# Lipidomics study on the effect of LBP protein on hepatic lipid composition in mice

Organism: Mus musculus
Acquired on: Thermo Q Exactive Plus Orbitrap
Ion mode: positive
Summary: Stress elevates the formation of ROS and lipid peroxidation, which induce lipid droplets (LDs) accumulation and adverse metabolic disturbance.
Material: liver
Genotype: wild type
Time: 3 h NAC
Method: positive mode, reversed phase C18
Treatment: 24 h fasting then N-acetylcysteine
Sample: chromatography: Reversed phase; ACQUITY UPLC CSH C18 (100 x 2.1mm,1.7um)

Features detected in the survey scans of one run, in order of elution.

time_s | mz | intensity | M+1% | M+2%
512 | 766.5728 | 3.6e6 | - | -
512 | 922.5780 | 3.6e6 | 58 | -
512 | 874.7836 | 3.3e6 | 60 | -
512 | 872.7671 | 2.0e6 | - | -
512 | 876.7956 | 2.0e6 | - | -
512 | 873.7720 | 1.8e6 | - | -
512 | 896.7685 | 1.6e6 | - | -
513 | 1538.1106 | 1.2e7 | 105 | 67
514 | 1574.1117 | 4.3e6 | 110 | -
514 | 1570.0796 | 2.9e6 | 121 | 56
514 | 802.5947 | 1.7e6 | - | -
515 | 301.2260 | 1.2e7 | - | -
515 | 782.1756 | 5.7e6 | - | -
516 | 778.5380 | 3.3e6 | - | -
517 | 391.0265 | 3.2e6 | 61 | -
517 | 391.2775 | 3.4e6 | - | -
518 | 890.5693 | 2.2e6 | - | -
518 | 818.5660 | 2.0e6 | - | -
518 | 341.3042 | 1.9e6 | - | -
519 | 226.1444 | 1.7e6 | - | -
519 | 301.2213 | 3.9e6 | - | -
519 | 932.6190 | 1.4e6 | - | -
519 | 889.5682 | 7.6e6 | - | -
520 | 301.2292 | 1.1e7 | - | -
520 | 386.7667 | 1.9e6 | - | -
521 | 865.6407 | 3.3e6 | 45 | -
522 | 382.0039 | 2.0e6 | - | -
522 | 382.2551 | 1.7e6 | - | -
523 | 786.5018 | 2.1e6 | - | -
524 | 202.1486 | 7.9e6 | - | -
524 | 202.3933 | 7.2e6 | - | -
524 | 202.3992 | 3.8e6 | - | -
524 | 729.5889 | 1.7e6 | - | -
525 | 836.5420 | 8.8e6 | - | -
525 | 749.5314 | 5.9e6 | - | -
525 | 748.5268 | 3.6e6 | - | -
526 | 540.5337 | 8.6e6 | 36 | -
526 | 649.5175 | 7.2e6 | - | -
527 | 770.5679 | 3.7e6 | - | -
528 | 880.5901 | 2.8e6 | - | -
530 | 758.1837 | 7.6e6 | - | -
530 | 379.0267 | 5.8e6 | 46 | -
530 | 379.2774 | 4.8e6 | - | -
531 | 759.6750 | 5.4e6 | - | -
531 | 758.9304 | 4.7e6 | 62 | -
532 | 1571.1070 | 3.2e6 | - | -
533 | 1578.1443 | 1.2e7 | 87 | 49
533 | 780.5497 | 6.2e6 | 48 | -
533 | 682.5624 | 4.4e6 | - | -
533 | 816.5885 | 4.2e6 | - | -
534 | 628.5382 | 4.8e6 | - | -
534 | 605.3159 | 3.8e6 | - | -
535 | 1605.1622 | 4.6e6 | - | -
535 | 837.5462 | 4.6e6 | - | -
535 | 1591.1463 | 3.3e6 | - | -
535 | 784.1812 | 2.0e6 | - | -
536 | 730.5401 | 2.9e6 | - | -
538 | 1504.0340 | 7.2e6 | 80 | -
538 | 1552.0487 | 4.7e6 | 102 | 53
538 | 430.3793 | 4.0e6 | - | -
538 | 846.5989 | 3.7e6 | - | -
539 | 762.5022 | 4.6e6 | 39 | -
539 | 758.9422 | 2.0e6 | - | -
542 | 301.2299 | 9.0e6 | - | -
542 | 1562.1081 | 1.9e6 | - | -
542 | 1528.1178 | 1.9e6 | - | -
542 | 202.3991 | 1.7e6 | - | -
542 | 781.5552 | 1.5e6 | - | -
543 | 744.5543 | 1.1e7 | - | -
543 | 778.5361 | 1.1e7 | 37 | -
543 | 1572.0962 | 2.5e6 | 74 | -
543 | 830.5659 | 1.5e6 | - | -
544 | 775.5463 | 5.9e6 | 65 | -
544 | 788.5133 | 3.5e6 | - | -
544 | 202.1485 | 2.8e6 | - | -
544 | 749.6156 | 1.4e6 | - | -
545 | 1530.0484 | 5.9e6 | 71 | -
545 | 202.1425 | 4.9e6 | - | -
545 | 906.6038 | 4.4e6 | 58 | -
545 | 629.5495 | 3.6e6 | - | -
545 | 1616.1583 | 3.6e6 | 68 | -
545 | 1556.0603 | 3.4e6 | 88 | 97
545 | 1578.0672 | 3.3e6 | 150 | 53
545 | 202.3936 | 2.5e6 | - | -
545 | 867.6557 | 2.3e6 | - | -
546 | 1592.1591 | 9.8e6 | 104 | 64
546 | 794.5604 | 2.5e6 | - | -
546 | 1590.1430 | 2.4e6 | - | -
546 | 889.5777 | 1.5e6 | - | -
547 | 784.6501 | 7.9e6 | - | -
547 | 900.7969 | 2.4e6 | - | -
547 | 752.6057 | 2.4e6 | - | -
547 | 872.7674 | 2.3e6 | 81 | -
547 | 896.7685 | 9.1e5 | - | -
548 | 1456.0350 | 9.8e6 | 81 | -
548 | 784.4741 | 2.2e6 | - | -
548 | 369.3507 | 1.8e6 | - | -
549 | 1474.0816 | 8.8e6 | 81 | -
549 | 692.5581 | 7.0e6 | 45 | -
549 | 738.5038 | 4.9e6 | - | -
549 | 606.5087 | 4.2e6 | 62 | -
549 | 817.6412 | 3.3e6 | 56 | -
549 | 730.5359 | 3.1e6 | 52 | -
549 | 1529.0574 | 3.1e6 | - | -
549 | 1515.0624 | 2.8e6 | - | -
549 | 770.5679 | 2.7e6 | - | -
549 | 1463.0858 | 1.8e6 | - | -
551 | 531.5469 | 4.2e6 | - | -
551 | 513.5359 | 3.3e6 | - | -
552 | 793.5545 | 7.5e6 | - | -
552 | 1580.1589 | 7.2e6 | 89 | 44
552 | 1528.0501 | 3.5e6 | - | -
552 | 1604.1589 | 2.1e6 | - | -
552 | 629.5504 | 2.1e6 | - | -
553 | 1593.1624 | 9.4e6 | 71 | -
553 | 1554.1542 | 5.7e6 | 106 | 59
553 | 656.5244 | 4.7e6 | 48 | -
553 | 1562.1132 | 3.7e6 | 111 | -
553 | 637.5183 | 2.6e6 | - | -
553 | 1536.0962 | 2.5e6 | 73 | -
553 | 844.6190 | 2.4e6 | 64 | -
553 | 1606.1714 | 2.1e6 | 142 | -
553 | 1579.1504 | 2.0e6 | - | -
553 | 202.6517 | 1.1e6 | - | -
554 | 506.4922 | 1.1e7 | 33 | -
554 | 1538.1111 | 7.1e6 | 75 | 57
554 | 703.5739 | 6.5e6 | - | -
554 | 283.2049 | 5.3e6 | 22 | -
554 | 630.5089 | 3.7e6 | - | -
554 | 874.7827 | 2.7e6 | - | -
554 | 818.5647 | 2.5e6 | - | -
554 | 1534.0844 | 1.2e6 | - | -
555 | 601.5189 | 1.1e7 | 50 | -
555 | 1520.0660 | 7.2e6 | 70 | 55
555 | 1509.0681 | 4.8e6 | 52 | -
555 | 1490.0545 | 4.7e6 | 83 | 48
555 | 1516.0694 | 3.8e6 | 117 | -
555 | 747.6031 | 2.6e6 | - | -
555 | 843.6560 | 2.1e6 | - | -
556 | 804.5515 | 5.8e6 | 49 | -
556 | 1555.0622 | 1.8e6 | 91 | -
556 | 1528.1290 | 1.7e6 | - | -
556 | 1548.0962 | 1.7e6 | - | -
556 | 658.5391 | 1.6e6 | - | -
557 | 807.6352 | 9.8e6 | 55 | -
557 | 1576.1361 | 2.8e6 | 98 | 72
557 | 898.7821 | 2.0e6 | 70 | -
557 | 682.5382 | 1.6e6 | - | -
557 | 902.8136 | 1.0e6 | - | -
557 | 663.4531 | 1.0e6 | - | -
557 | 1631.1788 | 9.8e5 | - | -
558 | 680.5243 | 2.3e6 | - | -
558 | 1602.1720 | 2.1e6 | - | -
558 | 875.7863 | 2.0e6 | - | -
558 | 1565.1543 | 2.0e6 | - | -
558 | 702.5880 | 1.8e6 | - | -
559 | 790.5713 | 3.5e6 | 60 | -
559 | 838.5539 | 3.0e6 | - | -
559 | 788.5438 | 1.9e6 | 65 | -
559 | 725.5298 | 1.8e6 | - | -
559 | 591.5338 | 1.4e6 | - | -
559 | 539.4448 | 9.0e5 | - | -
560 | 1552.1647 | 4.2e6 | 105 | -
560 | 1535.1173 | 2.7e6 | - | -
560 | 201.6393 | 9.4e5 | - | -
561 | 886.6303 | 6.3e6 | 54 | -
561 | 732.5544 | 5.4e6 | - | -
561 | 756.5517 | 4.2e6 | - | -
561 | 1532.0604 | 3.4e6 | 94 | -
561 | 804.5889 | 2.9e6 | 44 | -
561 | 626.5223 | 1.8e6 | - | -
561 | 815.5534 | 1.6e6 | - | -
561 | 896.7677 | 1.4e6 | - | -
561 | 887.5605 | 1.3e6 | - | -
561 | 662.5713 | 1.1e6 | - | -
562 | 718.5734 | 1.2e7 | 40 | 10
562 | 754.5372 | 1.1e7 | 48 | -
562 | 1556.1611 | 6.5e6 | 92 | -
562 | 1579.1820 | 5.4e6 | - | -
562 | 1568.1672 | 4.8e6 | - | -
562 | 816.5868 | 3.6e6 | 53 | -
562 | 1530.1450 | 2.6e6 | - | -
562 | 1562.1808 | 1.7e6 | - | -
562 | 778.5950 | 1.6e6 | - | -
562 | 523.4501 | 1.1e6 | - | -
563 | 820.6198 | 9.4e6 | 54 | -
563 | 1544.1594 | 8.2e6 | - | -
563 | 1567.1827 | 5.8e6 | - | -
563 | 1538.1124 | 4.8e6 | 98 | -
563 | 932.6197 | 3.1e6 | - | -
563 | 784.6490 | 2.8e6 | - | -
563 | 1604.1848 | 2.2e6 | - | -
564 | 1618.1728 | 7.8e6 | 89 | 64
564 | 1628.1977 | 7.3e6 | 110 | -
564 | 202.6469 | 1.2e6 | - | -
565 | 1600.1281 | 1.2e7 | 99 | 45
565 | 856.5799 | 9.5e6 | 57 | -
565 | 1644.1909 | 9.4e6 | 103 | 41
565 | 1592.1567 | 6.7e6 | 89 | -
565 | 1577.1272 | 4.2e6 | - | -
565 | 1616.1600 | 3.0e6 | 107 | -
567 | 417.2929 | 2.9e6 | - | -
568 | 834.1614 | 6.5e6 | 58 | -
568 | 835.0588 | 4.6e6 | 45 | -
568 | 417.0424 | 2.4e6 | - | -
568 | 209.3993 | 1.6e6 | - | -
569 | 1599.1152 | 1.7e6 | - | -
570 | 858.5855 | 1.7e6 | - | -
572 | 793.5544 | 1.0e7 | - | -
572 | 1448.0441 | 9.0e6 | - | -
572 | 820.6201 | 6.3e6 | - | -
572 | 1478.0539 | 4.4e6 | - | -
572 | 1578.1761 | 3.8e6 | 101 | -
572 | 583.5071 | 3.1e6 | - | -
572 | 502.2914 | 2.3e6 | - | -
573 | 1588.1275 | 7.3e6 | 116 | 51
573 | 1584.1314 | 5.0e6 | 127 | 61
573 | 790.5356 | 4.3e6 | 47 | -
573 | 792.5889 | 3.6e6 | - | -
573 | 703.5740 | 2.9e6 | - | -
573 | 832.5817 | 2.3e6 | - | -
573 | 658.5407 | 1.6e6 | - | -
574 | 780.5536 | 7.9e6 | 49 | -
574 | 862.6254 | 5.4e6 | 59 | -
574 | 337.2727 | 4.8e6 | - | -
574 | 874.7813 | 2.4e6 | - | -
575 | 1458.0859 | 6.5e6 | 84 | 52
575 | 1488.0980 | 5.3e6 | - | -
576 | 1544.1591 | 8.4e6 | 103 | -
576 | 1484.1011 | 7.4e6 | 102 | 43
576 | 1565.1989 | 6.1e6 | 74 | -
577 | 794.5597 | 3.0e6 | - | -
577 | 753.5870 | 2.6e6 | - | -
578 | 1511.1210 | 3.2e6 | - | -
579 | 822.5968 | 6.4e6 | 57 | -
579 | 777.5620 | 3.4e6 | - | -
580 | 798.6000 | 1.2e7 | 50 | -
580 | 1518.1442 | 3.2e6 | 91 | -
580 | 1542.1416 | 2.0e6 | 112 | -
582 | 548.5389 | 2.4e6 | - | -
584 | 700.5272 | 3.5e6 | - | -
585 | 730.5371 | 7.5e6 | - | -
585 | 1644.1931 | 2.8e6 | - | -
586 | 405.3083 | 2.3e6 | - | -
587 | 832.5815 | 7.1e6 | 43 | -
587 | 405.2934 | 3.2e6 | - | -
587 | 405.0424 | 3.0e6 | 71 | -
587 | 811.0223 | 5.8e6 | - | -
587 | 1645.1925 | 2.5e6 | - | -
588 | 731.5416 | 2.9e6 | - | -
588 | 203.3993 | 1.7e6 | - | -
588 | 1646.2054 | 6.9e6 | 98 | 80
588 | 783.6371 | 4.1e6 | 57 | -
591 | 1552.1290 | 9.9e6 | 120 | -
591 | 1628.1599 | 3.6e6 | - | -
591 | 818.5656 | 7.8e6 | 47 | -
591 | 814.5338 | 3.9e6 | - | -
591 | 893.6725 | 3.0e6 | - | -
592 | 864.6425 | 1.9e6 | - | -
594 | 806.5691 | 1.1e7 | - | -
594 | 764.5219 | 6.7e6 | - | -
594 | 766.5341 | 3.4e6 | - | -
594 | 337.2727 | 3.1e6 | - | -
596 | 1546.1746 | 1.1e7 | 87 | 52
596 | 794.6030 | 1.0e7 | 38 | -
596 | 684.5543 | 4.6e6 | - | -
599 | 750.5438 | 4.2e6 | - | -
599 | 393.0423 | 3.9e6 | 57 | -
599 | 393.2934 | 3.2e6 | - | -
600 | 751.5453 | 3.4e6 | - | -
600 | 787.2144 | 1.8e6 | - | -
601 | 796.5825 | 6.8e6 | 76 | -
601 | 546.5235 | 2.0e6 | - | -
603 | 764.5741 | 5.6e6 | 48 | -
603 | 726.5429 | 3.2e6 | - | -
603 | 564.5341 | 2.9e6 | - | -
603 | 740.5204 | 2.8e6 | - | -
603 | 1634.2051 | 2.8e6 | 104 | -
604 | 301.2270 | 9.3e6 | - | -
604 | 577.5178 | 4.6e6 | - | -
604 | 813.5463 | 1.8e6 | - | -
604 | 708.5115 | 1.5e6 | - | -
605 | 728.6018 | 9.9e6 | 48 | -
605 | 809.6513 | 4.9e6 | - | -
605 | 608.5240 | 4.7e6 | 34 | -
605 | 765.5255 | 2.9e6 | - | -
605 | 876.5932 | 2.5e6 | - | -
605 | 710.5915 | 2.2e6 | - | -
605 | 836.5432 | 1.5e6 | - | -
606 | 738.5422 | 9.3e6 | 52 | -
606 | 735.5721 | 5.2e6 | - | -
606 | 1561.0978 | 4.7e6 | - | -
606 | 1528.1262 | 2.8e6 | 104 | -
608 | 768.6818 | 2.7e6 | - | -
609 | 846.6350 | 2.1e6 | - | -
610 | 768.1701 | 3.8e6 | - | -
610 | 384.0184 | 3.4e6 | 42 | -
611 | 337.2726 | 8.3e6 | 23 | -
611 | 862.6309 | 5.3e6 | 52 | -
611 | 869.6712 | 5.0e6 | 59 | -
611 | 384.2693 | 3.2e6 | - | -
612 | 617.5135 | 1.2e7 | 41 | -
612 | 599.5028 | 3.8e6 | - | -
612 | 750.5460 | 1.5e6 | - | -
613 | 1604.1580 | 1.0e7 | 103 | 58
613 | 790.5326 | 6.9e6 | 53 | -
613 | 791.6109 | 5.3e6 | 27 | -
613 | 1516.1211 | 2.9e6 | - | -
613 | 1482.9012 | 2.8e6 | 69 | -
613 | 1551.1151 | 2.0e6 | - | -
613 | 771.6330 | 1.9e6 | - | -
613 | 1602.1411 | 1.1e6 | - | -
614 | 1622.2057 | 4.1e6 | 97 | -
614 | 773.5866 | 3.8e6 | - | -
614 | 209.1502 | 3.5e6 | - | -
614 | 209.1563 | 2.4e6 | - | -
614 | 209.4013 | 1.7e6 | - | -
615 | 744.5886 | 7.7e6 | - | -
615 | 1598.2049 | 7.1e6 | 70 | 47
615 | 1648.2210 | 4.3e6 | 94 | -
615 | 1603.1477 | 1.8e6 | - | -
615 | 1647.2094 | 1.7e6 | - | -
615 | 732.6090 | 1.5e6 | - | -
616 | 1624.2202 | 1.2e7 | 93 | 57
616 | 203.1502 | 1.1e7 | - | -
616 | 203.1564 | 6.7e6 | - | -
616 | 203.4011 | 5.4e6 | - | -
616 | 1456.8874 | 4.3e6 | 82 | 43
616 | 203.4071 | 3.2e6 | - | -
617 | 1542.1404 | 3.8e6 | 70 | -
617 | 1586.2041 | 3.6e6 | - | -
617 | 710.5708 | 2.7e6 | - | -
617 | 1571.1775 | 1.5e6 | - | -
618 | 1557.1639 | 1.1e7 | 50 | -
618 | 1544.0963 | 4.1e6 | 105 | 67
619 | 1518.1436 | 4.3e6 | 73 | -
619 | 1530.1432 | 4.2e6 | 98 | -
619 | 845.6714 | 2.8e6 | 45 | -
619 | 1588.1620 | 2.0e6 | 103 | -
619 | 1510.0788 | 1.1e6 | 108 | -
620 | 766.5348 | 7.1e6 | 44 | -
620 | 1464.1357 | 3.6e6 | 92 | -
620 | 802.5744 | 2.1e6 | - | -
620 | 1526.1155 | 1.7e6 | 80 | -
620 | 831.6561 | 1.2e6 | - | -
620 | 1506.1810 | 1.1e6 | - | -
622 | 797.6544 | 1.1e7 | 55 | -
622 | 1496.1031 | 9.6e6 | 88 | 53
622 | 1568.1608 | 4.4e6 | 106 | 48
622 | 1550.1156 | 3.0e6 | 97 | 73
622 | 594.5812 | 2.6e6 | 42 | -
622 | 206.1507 | 1.9e6 | - | -
622 | 1636.2166 | 1.6e6 | - | -
622 | 611.5413 | 1.3e6 | - | -
622 | 1592.1602 | 1.2e6 | 91 | 92
622 | 1611.2152 | 1.0e6 | - | -
623 | 608.5251 | 4.2e6 | - | -
623 | 829.6780 | 4.0e6 | 50 | -
623 | 609.5282 | 3.1e6 | - | -
623 | 850.6295 | 2.6e6 | 69 | -
623 | 1533.1973 | 2.0e6 | 57 | -
623 | 1547.1109 | 9.8e5 | - | -
623 | 1590.1691 | 9.4e5 | - | -
624 | 1559.2138 | 2.4e6 | 61 | -
624 | 811.6479 | 1.1e6 | - | -
625 | 764.5214 | 1.1e7 | 45 | -
625 | 874.7834 | 9.1e6 | 52 | -
625 | 872.7686 | 7.6e6 | - | -
625 | 898.7831 | 6.3e6 | 68 | -
625 | 876.7972 | 5.0e6 | 37 | -
625 | 756.5523 | 3.9e6 | - | -
625 | 703.5755 | 3.8e6 | - | -
625 | 740.5221 | 3.5e6 | 56 | -
625 | 901.8012 | 3.3e6 | - | -
625 | 833.5851 | 3.1e6 | - | -
625 | 813.5456 | 2.4e6 | 40 | -
625 | 771.6367 | 2.3e6 | - | -
625 | 848.7667 | 2.2e6 | - | -
625 | 716.5216 | 2.1e6 | - | -
626 | 313.2728 | 9.5e6 | 24 | -
626 | 641.5138 | 8.4e6 | 42 | 16
626 | 768.5832 | 6.6e6 | 46 | -
626 | 679.4694 | 4.9e6 | 56 | 29
626 | 865.6486 | 3.0e6 | 38 | -
626 | 385.2726 | 2.7e6 | - | -
626 | 584.5600 | 2.7e6 | - | -
626 | 791.5373 | 2.0e6 | - | -
626 | 538.5183 | 1.5e6 | - | -
626 | 846.5969 | 1.4e6 | 55 | -
626 | 311.2361 | 1.1e6 | - | -
626 | 618.5163 | 1.1e6 | - | -
626 | 202.9028 | 7.5e5 | - | -
627 | 639.4953 | 3.0e6 | 36 | -
627 | 764.5704 | 1.6e6 | 68 | -
627 | 742.5718 | 1.5e6 | 59 | -
627 | 828.5499 | 9.0e5 | - | -
628 | 534.5234 | 9.2e6 | 41 | -
628 | 339.2885 | 7.3e6 | 24 | -
628 | 832.5817 | 5.0e6 | - | -
628 | 596.5245 | 2.4e6 | - | -
